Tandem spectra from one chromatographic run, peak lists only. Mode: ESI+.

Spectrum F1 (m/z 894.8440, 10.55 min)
894.8392	100
88.1139	13
829.6568	7
551.5104	5
578.5187	5
859.7303	4
807.5829	3
877.7522	3
834.7682	2
877.7094	2
577.3942	2
859.7108	2
807.5546	2
579.5240	2

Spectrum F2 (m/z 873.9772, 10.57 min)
576.5032	100
600.5056	86
856.7452	59
575.5012	56
599.5027	30
574.4942	29
786.5933	29
573.4799	15
184.0710	15
574.5956	15
758.5736	14
601.5289	13
577.5302	12
578.5213	11

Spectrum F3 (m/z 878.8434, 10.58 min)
579.5243	100
578.5209	92
605.5406	78
604.5373	69
577.5137	62
581.5404	31
580.5370	30
576.5066	30
603.5352	21
575.5031	10
861.7794	9

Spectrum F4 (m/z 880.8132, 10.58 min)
880.8131	100
580.5302	22
579.5245	20
581.5332	16
606.5448	16
578.5206	13
607.5471	10
605.5404	10
577.5127	5
582.5438	5
604.5349	4
583.5439	3
576.5064	2
863.7996	1

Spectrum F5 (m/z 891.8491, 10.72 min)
592.5352	100
591.5322	51
604.5369	48
618.5525	39
578.5208	35
590.5191	34
594.5520	33
603.5318	22
577.5176	20
589.5159	16
617.5493	15
593.5494	14
606.5529	12
874.7930	6

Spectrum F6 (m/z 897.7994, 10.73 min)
810.6004	100
782.5795	40
626.5231	28
600.5099	27
184.0700	19
625.5189	15
576.5026	14
580.5426	9
625.5336	7
623.4949	7
575.5020	6
551.5051	5
581.5547	5
552.5098	5

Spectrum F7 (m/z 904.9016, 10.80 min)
605.5458	100
603.5305	85
607.5606	39
631.5626	26
577.5168	15
575.5018	13
887.8035	12
579.5333	7
265.2524	5

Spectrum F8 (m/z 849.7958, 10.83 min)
579.5314	100
576.5087	33
575.5037	17
552.5395	17
550.4923	16
551.5256	13
550.5239	12
762.5959	10
549.4929	10
552.5028	7
604.5370	7
832.7692	6
578.5240	6
564.5355	4

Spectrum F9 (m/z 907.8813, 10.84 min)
608.5611	100
606.5423	91
607.5561	83
605.5417	69
578.5168	46
634.5797	39
59.0633	34
604.5358	31
577.5153	24
633.5769	23
609.5696	18
610.5757	16
603.5331	7

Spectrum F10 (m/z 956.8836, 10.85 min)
659.5953	100
657.5784	89
939.8304	50
601.5163	46
599.5006	27
655.5627	22
603.5327	22
683.5947	12
629.5478	11
631.5620	10
633.5814	9
661.6105	7
605.5490	7
575.5002	6

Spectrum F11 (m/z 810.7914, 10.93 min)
537.5228	100
184.0721	44
810.7875	39
750.5748	33
593.5864	30
509.4914	19
565.5527	17
793.7604	13
551.5055	12
369.3513	7
370.3550	7
523.4691	7

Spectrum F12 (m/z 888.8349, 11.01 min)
888.8266	100
589.5529	60
591.5679	44
871.8086	19
587.5422	18
593.5822	12
601.5143	11
603.5352	11
615.5685	8
565.5527	4
605.5523	3

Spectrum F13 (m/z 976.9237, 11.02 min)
976.9200	100
88.1131	12

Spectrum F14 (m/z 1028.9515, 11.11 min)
1028.9568	100
870.7930	10
869.7874	7
88.1139	4
687.6382	3
1011.8748	3
871.8151	2
844.7757	2
998.8055	1
100.1096	1
926.8052	1
869.8263	1
729.6316	1
599.4926	1

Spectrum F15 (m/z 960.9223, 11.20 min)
661.6085	100
577.5162	44
603.5322	42
687.6251	40
659.5943	26
605.5474	18
633.5786	8
943.8649	8
631.5634	5

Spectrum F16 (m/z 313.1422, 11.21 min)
149.0232	100
91.0552	72
313.1415	44
205.0853	35
239.0684	8
296.1586	7
88.1126	5

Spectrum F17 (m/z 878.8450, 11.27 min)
579.5558	100
605.5500	45
577.5199	36
591.5676	26
577.5536	19
861.8195	13
578.5195	9
593.5888	7
565.5550	5

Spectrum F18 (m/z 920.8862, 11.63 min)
647.6312	100
920.8954	87
621.6161	73
619.6000	30
903.8696	18
577.5162	8
605.5485	5
551.5014	5
593.5833	4

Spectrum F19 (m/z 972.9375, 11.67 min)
673.6461	100
972.9265	87
955.8997	16
671.6307	12
675.6621	12
699.6637	12
603.5319	9

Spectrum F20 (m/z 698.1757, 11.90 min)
638.1576	100
698.1774	55
594.1675	18
521.1387	11
656.1677	9

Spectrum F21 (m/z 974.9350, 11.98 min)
675.6641	100
974.9456	62
673.6467	15
957.9197	10
701.6785	9
603.5326	7
605.5479	4

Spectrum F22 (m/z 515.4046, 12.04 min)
455.2202	100
143.0155	77
329.2166	63
437.2133	43
88.1135	34
414.2656	15
115.0205	9
116.1453	7
102.1285	7
55.0221	5
498.2993	5
89.1167	5

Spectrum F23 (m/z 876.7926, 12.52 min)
876.7921	100
577.5154	49
603.5306	26
579.5295	5
575.5026	3
859.7709	2
576.5027	2

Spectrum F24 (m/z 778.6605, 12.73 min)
743.6183	100
778.6538	90
473.3281	29
221.0479	19
761.6266	15
116.1435	13
725.6074	11
461.2937	6
491.3380	5
237.0413	5

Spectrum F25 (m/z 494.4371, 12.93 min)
494.4373	100
102.1281	78
88.1139	45
103.1312	38
364.1867	7
477.3036	7
214.1408	6
407.2318	6
324.1666	5
104.1314	5
411.2062	5
407.2791	4
421.2406	4
477.4523	3

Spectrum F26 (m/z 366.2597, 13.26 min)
279.0931	100
88.1132	67
366.2632	24
201.0462	8
331.2521	5

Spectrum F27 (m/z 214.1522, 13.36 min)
214.1541	100
172.9875	74
197.1283	56
113.9512	31
127.0863	29
154.9760	22
113.0348	21
155.0811	21
85.0404	14
127.0361	12
112.9665	11
88.1138	6
172.1448	6
69.9629	5

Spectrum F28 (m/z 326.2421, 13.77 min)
88.1132	100
309.2267	35
265.9884	16
239.1471	8
181.0136	8
309.1821	6
223.9776	5
89.1157	5
224.9745	5
59.0518	5

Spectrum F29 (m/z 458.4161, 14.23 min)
88.1131	100
458.4186	87
132.1377	17
441.2719	15
398.2924	12
441.3174	6
315.1846	5
423.3521	5
102.1284	4
198.9860	4
371.2147	4

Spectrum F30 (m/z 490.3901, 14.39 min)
490.3859	100
100.1126	54
88.1134	9
473.2729	5
83.0869	3
149.0218	3
473.3182	2
473.3735	2
391.2783	2

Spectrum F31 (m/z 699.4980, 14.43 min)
699.4888	100
601.5140	25
579.5316	20
639.1595	14
595.1678	3
657.1744	1
522.1416	1

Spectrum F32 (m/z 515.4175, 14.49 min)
515.4128	100
455.2213	29
329.2139	26
143.0163	22
437.2101	12
88.1132	11
414.2639	5
413.2669	4
125.1071	4
115.0232	3
55.0214	2
330.2039	2
89.0077	2
432.2199	1

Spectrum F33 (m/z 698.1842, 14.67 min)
638.1568	100
698.1782	51
594.1668	20
521.1396	12
656.1675	8

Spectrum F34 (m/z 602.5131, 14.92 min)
602.5070	100
88.1133	33
417.2600	5
416.2563	5
585.4541	2

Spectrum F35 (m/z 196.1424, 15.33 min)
113.9510	100
154.9767	97
196.1438	34
154.0972	14
69.9630	13
112.0515	12
71.9423	10
179.0984	7
131.9609	5

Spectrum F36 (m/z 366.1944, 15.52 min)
279.0923	100
88.1128	52
366.1978	33
201.0461	10
223.1050	4

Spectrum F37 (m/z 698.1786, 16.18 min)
638.1558	100
698.1771	56
594.1666	20
521.1378	11
656.1671	9

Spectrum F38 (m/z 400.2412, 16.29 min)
88.1134	100
383.2763	9
271.1530	6
74.0985	5

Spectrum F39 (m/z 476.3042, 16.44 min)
476.3065	100
459.2803	39
133.0859	8
88.1140	8
393.2166	7
441.3220	6
177.1140	6
89.0609	4
364.1792	4
416.1538	3
310.1582	3
393.1884	2
313.2734	2
207.0315	2

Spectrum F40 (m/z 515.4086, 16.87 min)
515.4133	100
455.2222	27
329.2148	25
143.0164	22
437.2097	14
88.1124	10
414.2720	9
115.0210	4
125.1063	3
55.0208	3
161.0257	2
89.0058	2
101.1056	1
116.1454	1

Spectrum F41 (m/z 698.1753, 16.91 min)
638.1561	100
698.1778	55
594.1671	19
521.1382	12
656.1683	9

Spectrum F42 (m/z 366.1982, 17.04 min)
279.0926	100
88.1133	56
366.1983	32
201.0462	10

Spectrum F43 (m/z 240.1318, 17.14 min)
240.1342	100
127.0868	57
85.0410	28
180.9774	11
149.0219	10
198.0881	9
223.1161	4
198.1215	4
158.0118	4
153.1021	4
195.1224	3
177.0540	3
84.0828	3
164.0795	3

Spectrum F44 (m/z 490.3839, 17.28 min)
490.3884	100
100.1130	53
88.1137	9
455.3315	4
83.0867	4
391.2882	4

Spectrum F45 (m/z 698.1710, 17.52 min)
638.1554	100
698.1762	54
594.1682	18
521.1376	13
656.1652	9

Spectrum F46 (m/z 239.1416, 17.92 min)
239.1396	100
197.0934	17
163.0745	16
127.0525	10
105.0337	7
155.0416	7
170.0804	5
88.1132	5
84.0837	5
110.0232	4
197.1135	4
155.0549	3
152.0665	3
197.1374	2

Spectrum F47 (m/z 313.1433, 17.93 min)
149.0236	100
91.0548	80
313.1460	62
205.0861	28
239.0713	6
164.9187	5

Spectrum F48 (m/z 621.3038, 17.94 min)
621.3054	100
509.1849	41
335.1732	8
565.2576	8
565.2407	8
279.1135	6
453.1222	3
223.0477	3
297.1157	2
453.1393	2
271.2101	2

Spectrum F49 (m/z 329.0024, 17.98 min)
98.9859	100
329.0036	94
252.9953	45
174.9897	43
176.9895	27
250.9995	20
312.3263	13
311.2006	11
88.1129	6
312.1816	6
312.2889	6
162.9314	5
312.2290	5
284.2261	5

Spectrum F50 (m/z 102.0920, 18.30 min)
60.0480	100
102.0925	57
60.0837	13
58.0687	9
74.0987	6

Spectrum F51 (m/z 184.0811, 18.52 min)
82.9988	100
124.0245	68
143.0542	53
101.0089	50
184.0816	29
101.1076	17
84.0819	14
142.0996	11
143.0181	11
142.9737	9
143.0324	9
59.0643	6
111.0041	6
142.0633	6

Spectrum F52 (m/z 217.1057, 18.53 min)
217.1054	100
158.0117	35
98.9751	25
175.9868	6
115.9573	5
74.9359	3
199.0341	3
133.9729	3
175.1217	3
200.1058	3
200.1378	3
157.0170	3
118.0881	2
111.0461	2

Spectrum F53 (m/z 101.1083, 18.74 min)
101.1085	100
59.0631	48
84.0895	12
56.0610	9
60.0473	7
55.0572	6
83.0889	2

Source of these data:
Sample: method: positive mode; run type: pooled QC
Dataset: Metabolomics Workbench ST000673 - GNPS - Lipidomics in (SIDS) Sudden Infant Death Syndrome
